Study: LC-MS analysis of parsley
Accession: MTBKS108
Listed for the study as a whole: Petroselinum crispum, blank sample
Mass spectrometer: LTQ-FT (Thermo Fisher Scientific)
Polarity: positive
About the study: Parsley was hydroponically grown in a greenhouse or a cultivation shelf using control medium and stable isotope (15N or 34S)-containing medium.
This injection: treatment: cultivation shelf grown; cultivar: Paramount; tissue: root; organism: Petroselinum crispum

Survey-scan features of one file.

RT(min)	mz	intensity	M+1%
39.84	614.289	3.3e4	-
39.84	552.863	2.8e4	-
39.84	399.201	2.8e4	-
39.91	562.177	4.8e4	28
39.91	499.238	3.4e4	31
39.91	413.108	2.8e4	20
39.98	885.398	3.6e4	49
40.04	522.218	1.2e5	22
40.04	411.113	3.0e4	21
40.07	540.208	8.1e4	26
40.07	783.255	6.7e4	38
40.07	373.128	4.8e4	23
40.14	591.192	3.3e4	24
40.17	607.202	4.4e4	-
40.17	757.219	4.1e4	38
40.17	608.219	4.1e4	-
40.20	614.314	2.8e4	-
40.24	783.161	6.4e4	35
40.27	363.165	7.1e4	18
40.27	377.207	4.4e4	20
40.27	642.239	2.9e4	37
40.31	602.274	2.9e4	26
40.41	486.154	2.9e4	24
40.48	606.203	5.2e4	20
40.51	600.258	4.5e4	30
40.55	511.239	3.1e4	29
40.55	656.218	3.1e4	36
40.58	413.108	6.2e4	19
40.61	430.134	4.8e4	19
40.61	813.173	3.7e4	37
40.68	443.148	7.4e4	20
40.72	551.212	3.4e4	25
40.72	614.285	3.0e4	-
40.79	602.208	6.1e4	26
40.79	471.113	5.8e4	23
40.86	434.202	4.7e4	21
40.86	488.140	2.9e4	26
40.96	482.259	3.5e4	25
40.96	465.233	3.3e4	25
41.10	495.150	3.2e4	23
41.17	614.340	3.6e4	-
41.24	1086.425	1.2e5	53
41.24	557.184	6.0e4	24
41.24	573.158	4.4e4	28
41.24	924.336	3.0e4	44
41.27	614.321	3.6e4	-
41.27	691.109	3.2e4	-
41.27	552.891	3.0e4	-
41.30	745.219	3.0e4	33
41.34	542.260	1.0e5	25
41.34	363.180	4.5e4	20
41.34	729.224	3.9e4	39
41.34	355.102	3.3e4	25
41.34	525.233	3.3e4	23
41.37	652.208	9.2e4	-
41.37	635.182	3.8e4	29
41.37	345.170	3.1e4	23
41.37	425.093	2.8e4	20
41.48	484.302	3.7e4	27
41.51	508.202	1.1e5	21
41.51	480.244	3.9e4	22
41.51	548.143	3.4e4	20
41.51	463.217	3.1e4	-
41.54	463.160	3.7e4	26
41.58	614.311	3.3e4	-
41.58	552.882	2.8e4	-
41.61	490.228	3.8e4	23
41.68	466.192	4.3e4	18
41.68	449.165	4.0e4	-
41.68	459.186	3.7e4	22
41.72	512.234	6.7e4	21
41.72	442.171	2.9e4	16
41.75	542.244	3.5e4	38
41.79	800.261	1.3e5	35
41.82	614.299	3.2e4	-
41.93	401.181	5.4e4	17
41.93	608.219	4.0e4	23
41.96	473.165	7.9e4	23
41.96	540.171	5.6e4	27
41.96	445.134	4.1e4	-
41.99	519.186	8.3e4	29
42.03	614.305	3.1e4	-
42.09	550.213	5.7e4	23
42.16	333.097	3.3e4	-
42.19	411.140	3.3e4	20
42.35	572.234	2.9e4	23
42.38	333.097	1.1e5	19
42.38	537.197	5.5e4	25
42.38	480.244	5.3e4	20
42.41	614.321	3.0e4	-
42.48	523.181	1.3e5	26
42.48	702.261	7.4e4	30
42.48	626.245	4.2e4	27
42.51	449.238	5.6e4	20
42.51	614.291	3.0e4	-
42.54	562.213	3.0e4	-
42.57	707.266	3.9e4	31
42.61	565.155	4.4e4	30
42.67	369.118	3.9e4	-
42.74	690.240	3.6e4	-
42.74	853.363	3.5e4	53
42.74	404.155	3.2e4	-
42.74	614.317	3.1e4	-
42.77	323.128	5.5e4	-
42.79	608.219	1.2e5	27
42.82	691.102	3.8e4	-
42.87	323.128	7.6e4	19
42.90	669.270	1.3e5	41
42.90	614.299	5.6e4	-
42.90	691.092	4.8e4	-
42.90	651.259	3.9e4	39
42.90	1023.388	3.6e4	60
42.90	503.203	3.4e4	26
42.90	861.334	3.1e4	50
42.93	614.309	5.2e4	-
42.93	681.270	5.2e4	38
42.93	552.877	4.8e4	-
42.93	502.618	3.0e4	-
42.95	1158.425	8.9e4	54
42.95	516.201	6.4e4	20
42.95	552.884	3.9e4	-
42.98	552.868	3.5e4	-
42.98	1123.390	3.0e4	66
43.00	691.082	3.6e4	-
43.00	665.245	3.4e4	32
43.03	459.150	1.3e5	23
43.03	675.123	4.8e4	28
43.03	690.240	3.7e4	41
43.03	1258.427	3.4e4	70
43.06	643.185	1.1e5	28
43.06	659.159	6.3e4	30
43.06	608.274	3.0e4	43
43.08	734.229	7.3e4	33
43.17	595.166	1.1e5	28
43.21	620.293	5.6e4	35
43.40	691.260	8.3e4	31
43.40	517.171	5.7e4	30
43.40	552.880	2.8e4	-
43.46	492.208	4.1e4	19
43.46	614.291	3.4e4	-
43.49	675.123	3.7e4	29
43.52	850.314	9.6e4	50
43.52	459.150	9.4e4	19
43.52	638.209	8.2e4	27
43.52	671.234	6.9e4	32
43.52	1258.427	5.7e4	56
43.52	653.223	3.3e4	45
43.52	614.302	3.2e4	-
43.56	614.325	4.6e4	-
43.56	552.893	3.8e4	-
43.56	691.110	3.7e4	-
43.59	643.185	1.2e5	30
43.59	659.159	5.8e4	-
43.65	614.354	3.3e4	-
43.65	277.082	3.2e4	24
43.65	554.224	3.2e4	35
43.72	409.149	4.5e4	21
43.75	643.260	3.5e4	31
43.79	625.176	5.2e4	29
43.82	552.208	5.5e4	29
43.82	482.259	4.6e4	24
43.82	465.233	3.8e4	27
43.82	459.179	3.4e4	19
43.82	373.128	3.2e4	26
43.86	787.328	9.0e4	39
43.86	699.265	3.3e4	41
43.86	595.125	2.9e4	-
43.89	372.028	2.9e4	-
43.93	516.201	4.0e4	27
43.93	277.082	3.8e4	-
44.06	696.386	4.3e4	82
44.10	614.336	3.0e4	-
44.14	545.186	3.1e4	37
44.17	694.219	9.9e4	29
44.17	727.208	9.6e4	33
44.21	611.234	5.2e4	32
44.28	622.198	3.3e4	24
44.42	614.313	3.1e4	-
44.49	505.264	3.7e4	24
44.52	313.092	4.5e4	15
44.56	470.166	9.7e4	21
44.56	648.213	5.9e4	25
44.56	453.139	5.3e4	26
44.56	331.102	4.2e4	15
44.59	605.187	3.4e4	34
44.63	511.145	8.1e4	24
44.70	614.322	2.9e4	-
44.73	626.208	6.2e4	24
44.73	433.113	6.1e4	23
44.76	567.171	7.2e4	29
44.76	543.171	3.8e4	30
44.76	781.248	3.5e4	42
44.83	580.224	5.2e4	29
44.89	614.303	4.3e4	-
44.89	1037.367	3.0e4	48
44.95	636.214	6.5e4	29
44.98	433.171	1.1e5	20
44.98	730.189	4.8e4	22
44.98	1139.369	4.1e4	50
45.01	450.197	5.7e4	-
45.01	614.324	5.4e4	-
45.01	691.113	4.7e4	-
45.01	413.108	4.2e4	22
45.01	731.161	3.3e4	33
45.04	538.141	1.3e5	19
45.04	459.150	9.5e4	19
45.04	993.223	6.0e4	37
45.04	689.193	5.3e4	33
45.04	461.093	5.2e4	30
45.04	745.171	4.4e4	23
45.04	760.116	4.2e4	-
45.04	307.102	3.7e4	-
45.04	875.313	3.1e4	32
45.06	761.123	6.7e4	35
45.09	1430.430	9.2e4	60
45.09	430.135	7.3e4	-
45.09	678.225	4.4e4	24
45.09	790.242	4.3e4	33
45.09	1194.376	3.8e4	57
45.15	667.151	4.3e4	32
45.15	307.102	3.6e4	-
45.15	651.156	3.2e4	-
45.18	745.159	5.0e4	-
45.20	471.150	8.6e4	24
45.20	409.150	8.3e4	18
45.23	614.281	3.9e4	-
45.26	624.229	5.3e4	22
45.26	1035.300	2.8e4	-
45.29	589.192	1.0e5	32
45.29	1271.355	8.6e4	55
45.32	1171.355	4.4e4	53
45.35	1145.375	9.7e4	45
45.35	502.605	3.3e4	-
45.35	566.128	3.1e4	-
45.38	1411.884	8.9e4	-
45.38	502.620	4.3e4	-
45.38	612.647	4.0e4	-
45.38	394.909	3.5e4	-
45.38	113.033	3.3e4	-
45.38	518.838	3.2e4	-
45.41	614.299	8.3e4	-
45.41	691.084	7.4e4	-
45.41	502.609	4.5e4	-
45.41	789.802	4.4e4	-
45.41	481.135	3.8e4	-
45.41	847.067	3.3e4	-
45.44	552.884	7.7e4	-
45.44	789.826	4.8e4	-
45.44	1131.244	4.5e4	-
45.44	394.920	4.0e4	-
45.44	460.741	3.1e4	-
45.44	425.299	3.1e4	-
45.44	368.591	3.0e4	-
45.44	565.299	3.0e4	-
45.44	610.568	3.0e4	-
45.47	614.330	8.2e4	-
45.47	691.115	7.1e4	-
45.47	962.245	7.1e4	-
45.47	552.898	6.3e4	-
45.47	1129.189	6.1e4	94
45.47	566.173	6.0e4	17
45.47	967.419	5.6e4	-
45.47	959.679	5.0e4	-
45.47	502.636	4.3e4	-
45.47	113.033	4.1e4	-
45.47	1129.363	3.2e4	59
45.47	394.930	3.1e4	-
45.47	518.091	3.1e4	42
45.49	614.322	8.8e4	-
45.49	691.101	8.0e4	-
45.49	1411.382	7.3e4	99
45.49	552.890	7.2e4	-
45.49	502.629	5.1e4	-
45.49	747.089	4.9e4	-
45.49	394.925	4.0e4	-
45.49	839.165	3.2e4	-
45.49	921.457	3.1e4	-
45.52	750.205	5.2e4	-
45.52	514.186	4.8e4	22
45.55	552.867	6.9e4	-
45.55	691.091	6.8e4	-
45.55	552.877	6.7e4	-
45.55	614.294	6.3e4	-
45.55	691.077	5.2e4	-
45.55	1412.889	4.0e4	-
45.55	1125.872	3.2e4	-
45.55	846.070	3.1e4	-
45.55	703.396	3.0e4	68
45.58	614.308	7.9e4	-
45.58	843.097	5.5e4	-
45.58	1120.613	5.3e4	-
45.58	1124.113	4.6e4	-
45.58	1127.636	4.3e4	-
45.58	1122.360	4.1e4	-
45.58	566.130	3.6e4	-
45.61	789.816	4.2e4	-
45.61	502.618	3.8e4	-
45.61	394.915	3.3e4	-
45.64	429.139	5.2e4	-
45.67	681.168	5.8e4	24
45.73	1145.375	8.3e4	-
45.73	691.098	4.4e4	-
45.76	993.289	9.7e4	45
45.79	598.250	8.1e4	35
45.79	581.224	2.9e4	31
45.85	446.166	1.2e5	22
45.85	429.139	9.6e4	21
45.85	552.890	3.5e4	-
45.90	614.331	3.0e4	-
45.99	1023.300	3.4e4	41
46.07	476.176	9.0e4	23
46.07	459.150	5.8e4	-
46.09	514.186	4.7e4	23
46.12	301.071	6.7e4	16
46.12	612.250	3.3e4	26
46.15	722.324	4.8e4	33
46.15	573.255	3.0e4	27
46.17	614.331	3.1e4	-
46.30	540.194	3.9e4	48
46.33	667.151	5.8e4	26
46.36	813.209	3.6e4	37
46.36	508.239	3.1e4	23
46.39	641.223	2.9e4	-
46.42	691.098	4.4e4	-
46.51	623.213	7.3e4	35
46.51	614.310	5.2e4	-
46.51	502.621	3.0e4	-
46.54	614.297	4.6e4	-
46.54	552.868	4.1e4	-
46.54	691.081	4.1e4	-
46.54	1265.397	3.6e4	69
46.54	635.213	3.4e4	43
46.57	301.071	1.1e5	14
46.60	552.890	4.1e4	-
46.60	691.112	4.0e4	-
46.63	614.328	3.8e4	-
46.66	552.897	3.2e4	-
46.66	691.121	3.0e4	-
46.69	614.292	3.5e4	-
46.69	552.866	2.9e4	-
46.72	498.255	8.2e4	21
46.72	357.133	4.2e4	18
46.72	552.882	3.1e4	-
46.74	519.186	5.4e4	26
46.77	691.102	2.9e4	-
46.80	1245.318	4.3e4	61
46.90	614.306	5.1e4	-
46.90	552.878	4.3e4	-
46.90	691.091	4.1e4	-
46.90	745.095	4.0e4	62
46.90	1215.308	3.8e4	68
46.90	584.264	3.3e4	27
46.93	271.060	1.0e5	15
46.99	651.112	6.9e4	-
46.99	614.298	4.4e4	-
46.99	691.083	4.0e4	-
46.99	552.871	3.9e4	-
47.04	1193.323	8.5e4	55
47.07	595.203	1.0e5	31
47.07	560.198	5.7e4	-
47.10	815.277	6.9e4	44
47.10	612.230	3.2e4	-
47.12	666.225	6.9e4	-
47.15	555.223	7.4e4	-
47.18	459.150	9.3e4	22
47.18	476.176	7.5e4	24
47.30	614.322	3.4e4	-
47.30	691.109	2.9e4	-
47.33	706.271	8.8e4	41
47.33	979.326	5.7e4	55
47.33	552.893	3.8e4	-
47.33	436.164	3.6e4	40
47.33	1121.353	3.6e4	-
47.33	661.271	3.1e4	36
47.35	711.229	8.2e4	38
47.35	434.202	6.5e4	-
47.35	865.220	5.7e4	45
47.35	1161.346	4.9e4	63
47.35	614.329	4.3e4	-
47.40	552.875	3.7e4	-
47.45	893.324	1.0e5	43
47.45	1083.264	5.7e4	77
47.45	928.362	2.9e4	45
47.48	681.167	8.4e4	31
47.48	614.290	3.2e4	-
47.48	857.304	3.1e4	-
47.51	679.299	3.0e4	29
47.54	645.113	5.2e4	25
47.54	1215.308	3.6e4	52
47.54	751.309	3.4e4	51
47.54	681.255	3.0e4	38
47.59	540.194	3.8e4	39
47.62	486.255	5.8e4	25
47.62	1119.379	5.3e4	55
47.62	469.229	3.0e4	-
47.65	581.166	6.2e4	25
47.65	614.341	4.6e4	-
47.65	552.908	3.6e4	-
47.65	663.136	3.2e4	61
47.68	552.899	5.5e4	-
